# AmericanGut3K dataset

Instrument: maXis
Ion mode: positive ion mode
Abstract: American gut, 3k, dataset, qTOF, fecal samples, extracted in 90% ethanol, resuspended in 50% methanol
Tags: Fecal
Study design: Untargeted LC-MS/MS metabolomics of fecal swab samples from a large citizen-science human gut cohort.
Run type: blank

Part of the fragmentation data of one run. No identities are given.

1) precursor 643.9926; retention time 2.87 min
160.9935 20
239.8518 22
290.9331 17
331.3824 28
373.9762 21
435.9870 24
440.8718 26
458.7864 26
477.9896 20
518.0065 18
546.3142 22
597.0770 20
602.0193 53
603.0203 17
637.9707 20
639.2156 17
640.9945 100
641.5079 65

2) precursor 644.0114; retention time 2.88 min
165.9633 3
369.9207 5
390.2779 4
407.1202 3
413.9830 3
426.8750 4
427.3661 5
437.1190 4
460.9554 3
495.1420 4
531.0532 4
558.0332 4
598.5151 4
602.0255 18
610.3803 4
640.9989 16
641.5079 12
644.0178 100

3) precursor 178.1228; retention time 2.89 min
85.0073 10
91.0532 5
117.9541 4
119.0477 33
131.0871 6
133.1000 8
152.9523 6
153.9557 5
167.0016 5
178.1244 100

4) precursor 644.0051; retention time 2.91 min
191.9635 4
228.9471 3
254.8893 4
270.8941 3
271.9422 4
290.9923 4
308.9907 5
398.7943 3
414.9687 3
460.8845 4
483.3337 5
538.0115 4
540.0256 5
602.0186 30
605.6705 3
641.0002 17
641.4954 5
644.0067 100

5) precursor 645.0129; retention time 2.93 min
227.9184 25
228.9256 37
247.9361 45
319.0620 31
351.8315 30
384.0800 29
423.0617 29
454.7284 24
499.0973 25
535.3048 35
600.9579 23
602.0476 29
603.0320 46
605.5635 36
609.1964 25
635.5048 26
641.9983 49
645.0185 100

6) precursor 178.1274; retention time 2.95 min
97.0179 100
136.8846 65
160.9272 53
161.9893 70
173.9508 42

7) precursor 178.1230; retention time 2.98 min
117.0701 4
119.0478 12
132.0071 5
135.9689 4
147.1232 5
150.9553 5
165.9738 5
178.1238 100

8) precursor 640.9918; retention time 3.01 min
245.9353 31
288.9333 29
317.0171 29
328.9395 26
331.2142 31
415.9783 33
432.1187 26
443.2356 37
445.8087 27
502.0028 29
562.0072 26
581.3633 38
582.0189 28
586.7345 27
597.9615 28
598.3414 35
602.0139 100
622.0142 29

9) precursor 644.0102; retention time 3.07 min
170.9681 5
290.9271 5
306.9050 7
359.1573 6
403.9092 6
444.2267 6
470.7914 6
512.8487 6
541.6332 5
577.6292 6
602.0189 17
603.0577 6
625.9039 6
639.7184 8
641.0014 61
641.2855 11
641.5142 13
644.0099 100

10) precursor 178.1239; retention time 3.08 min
112.9103 6
119.0300 7
119.0486 7
120.0538 7
127.9869 8
149.0137 15
150.0154 5
157.9870 6
178.1248 100

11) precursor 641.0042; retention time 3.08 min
187.9748 18
265.9435 36
300.9477 21
313.8447 22
329.1609 19
356.9793 20
414.8673 20
422.9295 26
428.8436 20
435.9895 27
438.8540 25
452.9260 19
507.0813 20
510.7278 23
518.0016 28
540.0054 19
601.9794 20
641.0027 100

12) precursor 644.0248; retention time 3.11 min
196.8983 22
212.9166 28
286.6907 23
290.9236 21
292.8949 21
301.9655 25
347.4198 24
427.9907 25
455.9734 23
522.0034 23
535.8333 36
556.1859 22
582.0018 26
602.0230 100
621.9996 32
641.0046 87
641.3245 36
641.5037 27

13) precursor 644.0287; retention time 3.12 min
145.0134 20
290.9335 21
300.9525 18
375.9597 24
386.9019 22
411.6626 25
432.7882 18
549.7077 18
552.8111 18
562.0289 19
587.4941 22
589.4007 20
601.8295 23
602.0206 100
603.0349 25
640.9574 19
641.0003 79
641.1734 23

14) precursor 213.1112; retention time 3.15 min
117.9974 4
129.9815 5
131.9320 12
133.0350 5
144.0002 7
148.9756 5
149.9368 6
162.0119 7
167.9472 4
171.0228 5
173.9037 4
190.0002 7
192.0992 9
194.1231 4
195.1211 14
195.9698 4
213.1099 100

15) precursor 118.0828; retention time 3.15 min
115.0572 12
118.0865 100

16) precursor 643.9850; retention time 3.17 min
337.9562 23
364.8502 20
393.9708 23
430.6551 29
490.6676 23
555.9218 23
562.0200 21
575.8079 20
601.8804 28
602.0259 25
603.0311 23
622.4802 27
632.7756 28
640.8975 20
640.9399 37
641.0045 100
641.5035 40
642.0054 22

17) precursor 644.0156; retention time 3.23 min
196.9749 5
243.9460 6
261.0634 5
316.9589 6
413.9773 5
463.1100 5
468.9776 5
554.8641 6
560.0113 6
585.0406 7
595.6393 9
600.8707 5
602.0215 26
622.0226 8
641.0170 11
641.3390 9
641.4996 7
644.0073 100

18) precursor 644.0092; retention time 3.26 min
161.1326 10
222.0320 9
227.9821 8
300.8976 11
313.9056 10
318.9881 8
435.9894 9
453.0228 12
518.0101 8
518.8604 13
525.5409 12
563.2314 9
602.0307 24
602.9556 9
611.8043 10
641.0021 14
641.5161 14
644.0079 100

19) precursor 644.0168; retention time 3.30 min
232.1615 5
352.8310 5
358.1732 7
459.8825 6
460.0745 7
517.9944 5
519.9974 6
538.0182 7
538.6690 6
541.9847 7
582.0313 9
583.0166 8
583.4529 8
602.0229 14
610.4117 8
641.0029 28
641.4894 9
644.0082 100

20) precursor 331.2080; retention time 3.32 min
89.0590 6
161.0973 5
172.9481 7
199.1707 7
204.9319 7
206.1316 5
215.0499 10
226.9375 9
230.9682 7
252.9899 6
270.9870 5
302.9387 11
306.9420 6
314.0211 9
331.2076 100

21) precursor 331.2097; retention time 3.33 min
149.0593 3
163.0210 6
174.9011 5
207.0109 5
263.0254 9
264.9709 4
265.9020 5
268.8889 7
289.0427 6
297.9782 4
299.3622 4
308.9251 6
311.0442 4
329.1594 9
329.1931 17
331.2108 100

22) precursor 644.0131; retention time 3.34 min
117.9997 6
162.9218 7
185.9453 6
212.9929 6
274.9357 6
289.0900 7
290.9160 8
372.8807 6
408.9565 7
435.9766 12
462.9934 5
484.9018 6
565.9998 6
602.0126 15
619.9713 6
622.0248 8
640.9886 23
644.0096 100

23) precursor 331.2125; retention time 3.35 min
119.0489 3
140.0724 4
158.9846 4
189.0327 3
204.9318 4
212.0371 5
214.8664 3
217.0574 4
248.9421 6
253.0701 3
262.9537 4
269.0033 4
284.8537 4
302.1071 6
314.0921 4
315.2139 3
329.1900 12
331.2100 100

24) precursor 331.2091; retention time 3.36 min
114.9238 5
121.0109 5
184.9127 4
184.9799 4
197.0303 4
199.0371 5
205.1507 5
232.0621 7
253.8979 5
262.9329 4
265.0757 14
272.1575 4
314.8618 4
325.7338 7
326.0108 5
329.1071 4
329.1935 11
331.2133 100

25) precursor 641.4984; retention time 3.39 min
252.9330 32
287.9480 36
301.8668 27
311.9435 28
393.9691 38
398.1155 35
445.8745 35
448.0433 26
485.5877 36
540.0086 41
563.1534 26
564.3787 30
578.1770 30
582.0219 41
601.9993 33
602.0421 37
603.0264 50
641.5068 100

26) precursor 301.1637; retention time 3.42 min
117.0336 7
159.0782 7
163.1167 8
171.0936 9
172.8914 5
182.9530 5
194.9387 6
196.9636 5
204.9387 7
217.9639 5
228.9074 6
236.9602 4
269.0600 6
276.9507 6
279.0480 5
284.1734 13
298.8766 4
301.1622 100

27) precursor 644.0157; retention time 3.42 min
83.0154 12
164.9184 10
285.0827 14
364.8142 9
392.9845 12
494.9399 9
544.9348 9
552.3819 11
554.9038 16
560.1010 11
577.0418 10
599.1557 9
602.0142 33
606.3089 11
615.3522 16
641.0096 24
641.5013 14
644.0066 100

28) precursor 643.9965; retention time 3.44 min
281.0582 22
288.9341 18
300.8260 19
310.8654 16
354.1112 18
404.9206 21
448.4909 21
522.9674 24
529.0643 19
540.0164 16
559.9944 24
560.1365 20
572.9759 17
579.7608 17
600.9728 24
602.0090 26
602.7958 18
640.9907 100

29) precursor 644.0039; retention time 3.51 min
119.9973 8
164.9338 6
266.9229 7
289.9455 6
356.8611 8
373.4304 8
405.1960 8
406.9829 6
455.9931 11
515.2332 6
542.4308 8
582.0181 7
602.0198 14
611.1002 9
638.8491 8
641.0053 11
641.4930 10
644.0056 100

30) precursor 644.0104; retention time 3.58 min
172.9932 6
212.9207 9
335.9541 6
342.1328 7
374.0011 6
439.1887 9
483.1038 9
494.1026 6
521.1039 6
560.1177 7
563.0576 7
582.0247 8
602.0376 6
622.0382 8
626.0475 9
641.0026 17
641.5095 13
644.0116 100

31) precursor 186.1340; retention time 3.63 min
84.9571 11
93.0366 7
95.0208 8
107.0358 9
125.9851 7
127.0934 23
137.0122 8
143.9558 10
143.9974 9
145.1110 19
148.0891 8
151.1135 8
163.0051 11
163.1161 100
179.9545 7
181.1245 44
181.9472 16
182.1341 10

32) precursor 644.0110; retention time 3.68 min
161.0048 5
264.9284 4
295.0120 7
327.0125 4
343.1316 6
365.0332 4
395.9681 5
463.9159 4
486.9975 4
514.7788 6
576.9287 4
596.8513 4
602.0188 7
636.9644 5
640.9927 11
641.5017 10
641.9808 4
644.0128 100

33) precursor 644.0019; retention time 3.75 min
130.0780 8
134.9255 9
245.0524 7
261.1415 9
280.8571 7
284.0443 7
291.0255 9
339.2164 8
439.0738 7
528.4814 11
582.0281 7
585.7595 13
605.2911 8
621.0168 12
633.1293 9
641.0048 33
641.3700 8
644.0114 100

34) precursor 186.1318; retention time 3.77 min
75.0243 18
79.0199 10
97.0311 12
107.0517 20
127.0897 18
150.9756 9
163.0487 10
163.1145 100
163.9443 9
164.1171 20
166.9896 8
174.0663 11
179.9820 8
181.1236 37
181.9474 21
182.1320 8
183.9758 7
186.1311 29

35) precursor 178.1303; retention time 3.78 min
91.0533 100
119.0495 55
154.9727 42
156.9710 68
175.9947 87

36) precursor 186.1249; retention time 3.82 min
75.0280 7
84.9564 7
93.0354 16
99.0626 7
109.9721 10
117.9367 6
118.9423 9
127.0930 15
141.9671 9
144.0016 8
144.9899 6
145.1024 11
161.9665 7
163.1153 100
176.9444 6
178.9812 5
181.1289 31
186.1288 6

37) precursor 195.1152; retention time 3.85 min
107.0709 11
115.0328 6
121.0417 9
125.0366 10
135.0432 7
144.9807 6
159.0954 6
195.1155 100

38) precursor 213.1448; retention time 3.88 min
84.9598 8
116.0075 9
149.9363 7
155.9686 6
162.0082 6
186.9213 7
194.1049 7
195.1227 10
199.9957 7
200.1032 10
213.1451 100

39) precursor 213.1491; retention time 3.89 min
84.9638 14
102.9682 5
113.0313 5
117.0690 5
139.0011 5
143.0671 7
143.9979 8
144.9991 5
149.9389 23
172.0929 8
177.0897 5
188.9270 7
188.9636 7
195.1767 6
213.1471 100

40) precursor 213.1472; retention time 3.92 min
84.9624 17
109.0246 7
135.0011 6
143.9934 7
144.9778 6
167.9445 7
168.8899 7
170.9621 8
172.9687 8
186.9449 7
189.9672 10
190.0022 5
190.9637 7
195.1224 7
196.1297 8
203.1043 9
213.1465 100

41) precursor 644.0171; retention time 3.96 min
176.9826 7
268.0060 6
390.0566 10
412.9826 7
451.2189 7
457.7861 7
487.4957 7
523.9891 6
529.4696 6
563.6725 6
599.0577 7
601.0469 7
617.9542 6
622.0236 13
640.9993 18
641.5090 8
642.0135 6
644.0120 100

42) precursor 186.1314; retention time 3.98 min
75.0251 7
79.0208 7
80.0219 7
89.0436 6
97.9898 7
99.0611 8
107.0540 7
113.0274 7
119.9756 6
125.0984 7
125.9818 6
127.0922 11
135.0829 6
140.9979 6
141.9855 6
163.1174 100
179.9817 7
181.1257 33

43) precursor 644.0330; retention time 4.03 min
212.8451 33
321.1575 30
337.0029 32
389.8777 49
444.9951 27
494.1471 38
495.2094 28
527.6045 31
540.0090 85
554.4097 40
557.9603 34
582.0219 36
597.9921 32
602.0297 42
603.0303 45
614.8694 35
641.0002 100
641.5122 53

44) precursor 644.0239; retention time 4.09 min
141.0495 49
154.9444 51
254.9269 47
288.9313 47
339.8159 49
369.0139 45
380.9665 53
537.1808 49
538.8455 71
571.3586 53
577.9620 51
582.9772 49
597.1153 55
602.0128 51
602.0451 59
605.1036 57
635.1831 59
641.0086 100

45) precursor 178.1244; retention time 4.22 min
119.0476 15
154.9491 6
155.9828 4
163.9686 5
178.1234 100

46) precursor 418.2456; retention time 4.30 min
117.0241 36
182.9841 65
193.0289 50
196.9016 30
210.9072 41
231.9918 39
239.0974 42
247.0002 41
262.8729 26
287.0202 53
327.0425 39
347.0106 27
371.2553 100
380.0230 52
404.0290 47

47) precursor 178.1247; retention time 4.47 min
91.0531 25
97.9923 9
114.9704 6
119.0499 30
125.9698 8
134.9383 5
136.9355 5
155.9744 6
173.9591 6
178.1243 100

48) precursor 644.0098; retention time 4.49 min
99.9910 5
258.9287 9
295.1172 6
339.2317 8
397.0450 5
399.0093 6
413.9912 6
448.0887 6
449.0320 8
501.0530 6
536.8532 6
540.7366 5
548.9357 6
597.0054 5
618.9526 6
623.5625 7
640.9966 20
644.0102 100

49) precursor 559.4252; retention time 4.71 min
99.9881 46
117.0941 90
150.9966 46
175.1333 99
213.1064 47
215.1122 49
230.0118 44
233.1730 100
307.0189 58
331.2114 42
349.2520 36
367.2657 43
473.0583 31
507.2583 33
532.0494 69
539.2628 35
541.3858 90
542.3937 51

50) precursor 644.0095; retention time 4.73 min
80.9450 8
151.1146 12
172.9959 11
233.0359 7
272.0221 6
403.0099 14
491.1580 9
514.0031 8
517.9075 8
534.5228 10
566.8770 8
567.1686 9
581.0168 7
595.0023 6
604.4365 7
616.9626 8
636.0305 6
644.0107 100

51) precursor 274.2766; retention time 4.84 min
88.0777 13
106.0916 8
186.9747 7
217.1255 7
254.1587 5
257.2633 5
274.2734 100

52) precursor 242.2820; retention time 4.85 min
85.0972 52
98.9736 77
217.1022 74
221.0187 97
227.1676 100
228.9190 74

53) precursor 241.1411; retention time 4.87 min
93.0757 33
105.0700 14
127.0061 15
176.9596 13
187.1106 13
195.0128 18
205.0670 13
234.9783 9
241.1428 100

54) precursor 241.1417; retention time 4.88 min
85.1037 27
113.0591 26
113.1312 19
154.0457 40
155.9837 40
177.0663 24
181.9480 28
190.9838 17
207.1780 36
222.0633 17
229.1167 31
241.1418 100

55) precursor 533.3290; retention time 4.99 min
80.9478 5
154.0208 5
194.7719 5
199.0995 5
237.0138 5
266.9317 5
340.0240 5
341.1676 6
353.0164 7
387.0752 7
429.2811 4
449.0659 6
485.1781 5
487.3446 10
492.8611 5
511.9824 5
531.3184 4
533.3305 100

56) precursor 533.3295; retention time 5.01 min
192.9113 3
228.9023 5
230.9189 4
241.0295 4
271.1439 3
316.9206 2
331.0086 3
390.8824 3
429.2870 3
453.2734 2
467.9560 3
468.0184 3
485.3115 3
487.3279 12
488.0097 3
505.1898 3
512.9199 3
533.3298 100

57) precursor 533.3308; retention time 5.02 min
206.9300 4
230.0709 4
231.0917 5
301.1341 6
375.9136 4
379.0691 5
380.3255 4
382.7198 5
389.3542 4
390.2121 3
465.0380 3
472.8856 6
487.3219 13
489.1419 4
510.0201 4
530.0818 4
531.0466 7
533.3315 100

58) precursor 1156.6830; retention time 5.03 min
184.1716 21
212.1630 33
214.0865 26
317.1864 10
338.2112 10
425.2343 31
443.2492 22
488.2722 15
538.3207 50
539.3344 18
556.3514 10
557.3542 14
601.3508 19
669.4018 17
752.4625 14
945.5230 34
946.5112 10
1156.6810 100

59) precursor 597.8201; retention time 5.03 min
86.0979 8
87.0940 9
100.0826 9
101.0954 12
117.0916 100
175.1306 71
176.1331 12
195.1503 10
212.1637 11
233.1794 36
291.2186 13
378.8799 9
409.0881 9
425.3357 9
430.1981 9
540.9475 9
590.3382 10
594.5333 11

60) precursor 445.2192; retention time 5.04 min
79.0533 25
158.9276 29
194.0042 30
226.8744 31
267.0701 31
299.1543 36
325.1747 20
331.9765 23
341.1852 26
343.1541 22
381.2408 21
397.9716 29
399.2357 100
443.2888 21
